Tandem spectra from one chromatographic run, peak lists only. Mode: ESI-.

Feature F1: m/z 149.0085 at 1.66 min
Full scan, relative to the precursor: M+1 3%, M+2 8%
strong (>30%): 149.0084
medium (5-30%): 65.0130 74.9893 91.0284 93.0000
weak (<5%): 79.8701 82.0639 92.8792 131.0605

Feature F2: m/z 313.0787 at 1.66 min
strong (>30%): 91.0206
medium (5-30%): 74.9893 92.9999
weak (<5%): 297.0480

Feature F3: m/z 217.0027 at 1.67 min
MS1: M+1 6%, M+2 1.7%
strong (>30%): 59.0124 174.9916
medium (5-30%): 217.0022
weak (<5%): 57.9136 70.9610 73.9489 132.9806

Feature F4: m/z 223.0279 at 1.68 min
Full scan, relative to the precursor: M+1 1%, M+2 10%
strong (>30%): 223.0280
medium (5-30%): 74.9893
weak (<5%): 93.0000 149.0087 206.9965

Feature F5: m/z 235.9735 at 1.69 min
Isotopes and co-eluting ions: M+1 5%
strong (>30%): 59.0124
medium (5-30%): 191.9830
weak (<5%): 107.9252 155.9714

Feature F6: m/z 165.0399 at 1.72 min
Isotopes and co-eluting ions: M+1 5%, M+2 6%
strong (>30%): 149.0085
medium (5-30%): 74.9894 92.9999 165.0399
weak (<5%): 91.0207

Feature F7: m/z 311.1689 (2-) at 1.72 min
strong (>30%): 311.1687
medium (5-30%): 183.0114
weak (<5%): 59.9742 64.7854 70.3473 73.5501 115.9836 134.9361 137.5370 143.1281 201.4162 224.6708 306.0913

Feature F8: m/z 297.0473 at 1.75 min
strong (>30%): 149.0085 264.9846 297.0472
medium (5-30%): 281.0163 282.9956
weak (<5%): 74.9893 92.9999 97.8704 116.9220 164.9284 223.0283

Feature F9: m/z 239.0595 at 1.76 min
strong (>30%): 149.0085 223.0279
medium (5-30%): 91.0206 167.0192 239.0594
weak (<5%): 74.9892 89.0412 92.9997

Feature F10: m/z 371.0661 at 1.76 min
strong (>30%): 89.0415 223.0282
medium (5-30%): 149.0092 311.7876

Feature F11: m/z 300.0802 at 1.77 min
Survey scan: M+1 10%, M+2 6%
strong (>30%): 59.0124
medium (5-30%): 60.0157 149.0087 150.0086 181.9795 240.0598 283.9955
weak (<5%): 50.0329 108.8918 141.9697 202.9253

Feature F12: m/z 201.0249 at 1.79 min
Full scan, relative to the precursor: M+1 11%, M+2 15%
strong (>30%): 59.0124
medium (5-30%): 159.0138 201.0248
weak (<5%): 157.0347

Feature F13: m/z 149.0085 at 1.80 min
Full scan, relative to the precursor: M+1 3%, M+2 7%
strong (>30%): 149.0085
medium (5-30%): 65.0131 65.9970 74.9893 92.9999
weak (<5%): 75.9568 91.0285

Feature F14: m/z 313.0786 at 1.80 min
strong (>30%): 91.0207
medium (5-30%): 74.9893 92.9999
weak (<5%): 59.9659 223.0281 297.0464

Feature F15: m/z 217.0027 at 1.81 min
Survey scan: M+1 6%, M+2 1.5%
strong (>30%): 59.0124 174.9917
medium (5-30%): 217.0024
weak (<5%): 54.8979 132.9808 136.0338 147.0800

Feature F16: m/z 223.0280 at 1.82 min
strong (>30%): 223.0280
weak (<5%): 74.9893 92.9999 149.0087 206.9968

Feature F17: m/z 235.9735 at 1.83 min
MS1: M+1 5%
strong (>30%): 59.0124
weak (<5%): 60.9488 101.0130 109.8670 191.9828

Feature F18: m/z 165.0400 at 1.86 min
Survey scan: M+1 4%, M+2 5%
strong (>30%): 149.0085
medium (5-30%): 74.9892 93.0002 165.0400
weak (<5%): 91.0206 150.0088

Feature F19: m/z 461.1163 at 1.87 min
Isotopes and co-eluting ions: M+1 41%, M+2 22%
strong (>30%): 89.0414 371.0660
medium (5-30%): 281.0155 339.0044 355.0373 445.0849
weak (<5%): 84.8937 97.8558 108.9896 402.9142

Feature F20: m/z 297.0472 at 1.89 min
strong (>30%): 149.0085 264.9846 297.0471
medium (5-30%): 281.0163 282.9944
weak (<5%): 74.9893 92.9999 93.0502 171.7897 183.0114 202.1168 223.0277

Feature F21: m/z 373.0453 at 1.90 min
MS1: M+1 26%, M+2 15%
strong (>30%): 91.0207 225.0261
medium (5-30%): 59.0123 74.9891 81.9295 89.0415 92.9999 149.0085 223.0279 224.0302 225.0065 282.9975 357.0132 358.9913

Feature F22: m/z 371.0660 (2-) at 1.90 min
strong (>30%): 149.0085 223.0279
medium (5-30%): 89.0414
weak (<5%): 63.3786 109.5629 122.2314 122.4796 218.9289 339.0052 355.0368

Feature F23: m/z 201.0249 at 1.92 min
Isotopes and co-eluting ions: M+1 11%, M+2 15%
strong (>30%): 59.0124
medium (5-30%): 157.0346 159.0139 201.0249

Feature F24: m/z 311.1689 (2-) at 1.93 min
strong (>30%): 311.1689
medium (5-30%): 183.0114 319.4210
weak (<5%): 53.7147 69.0377 72.1766 73.1856 186.0959 275.0887 275.3134 315.0302

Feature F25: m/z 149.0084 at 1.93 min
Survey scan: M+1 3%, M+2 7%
strong (>30%): 149.0085
medium (5-30%): 65.0130 65.9971 74.9894 93.0002
weak (<5%): 58.0523

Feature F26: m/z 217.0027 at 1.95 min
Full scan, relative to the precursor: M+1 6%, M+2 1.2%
strong (>30%): 59.0124 174.9917
medium (5-30%): 217.0029
weak (<5%): 132.9809

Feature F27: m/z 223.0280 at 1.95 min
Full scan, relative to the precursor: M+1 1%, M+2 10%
strong (>30%): 223.0279
weak (<5%): 74.9893 92.9999 149.0087 206.9961

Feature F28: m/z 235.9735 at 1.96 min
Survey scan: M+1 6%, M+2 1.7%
strong (>30%): 59.0124
weak (<5%): 140.0288 191.9830 203.1286 208.9496

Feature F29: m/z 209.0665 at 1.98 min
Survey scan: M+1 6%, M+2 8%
strong (>30%): 149.0085
medium (5-30%): 167.0192
weak (<5%): 53.8960 73.9635 74.9894 79.9562 93.0002 150.9879

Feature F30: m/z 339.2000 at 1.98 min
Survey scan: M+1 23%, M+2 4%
strong (>30%): 339.2003
medium (5-30%): 74.5795 88.6599 140.8054 149.6451 183.0115
weak (<5%): 53.0031 89.2815

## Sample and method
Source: Homo sapiens
Mass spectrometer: Thermo Scientific Q Exactive Orbitrap
Preparation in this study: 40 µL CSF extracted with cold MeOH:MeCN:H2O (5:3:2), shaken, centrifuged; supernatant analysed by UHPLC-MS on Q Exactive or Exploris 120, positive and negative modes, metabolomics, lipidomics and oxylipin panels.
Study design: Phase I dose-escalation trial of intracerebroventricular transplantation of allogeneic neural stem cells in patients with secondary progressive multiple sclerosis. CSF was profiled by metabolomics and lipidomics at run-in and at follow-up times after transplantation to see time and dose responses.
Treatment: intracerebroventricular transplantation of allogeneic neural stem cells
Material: cerebrospinal fluid
Method: lipidomics negative mode
Time: 6 months after transplantation
Clinical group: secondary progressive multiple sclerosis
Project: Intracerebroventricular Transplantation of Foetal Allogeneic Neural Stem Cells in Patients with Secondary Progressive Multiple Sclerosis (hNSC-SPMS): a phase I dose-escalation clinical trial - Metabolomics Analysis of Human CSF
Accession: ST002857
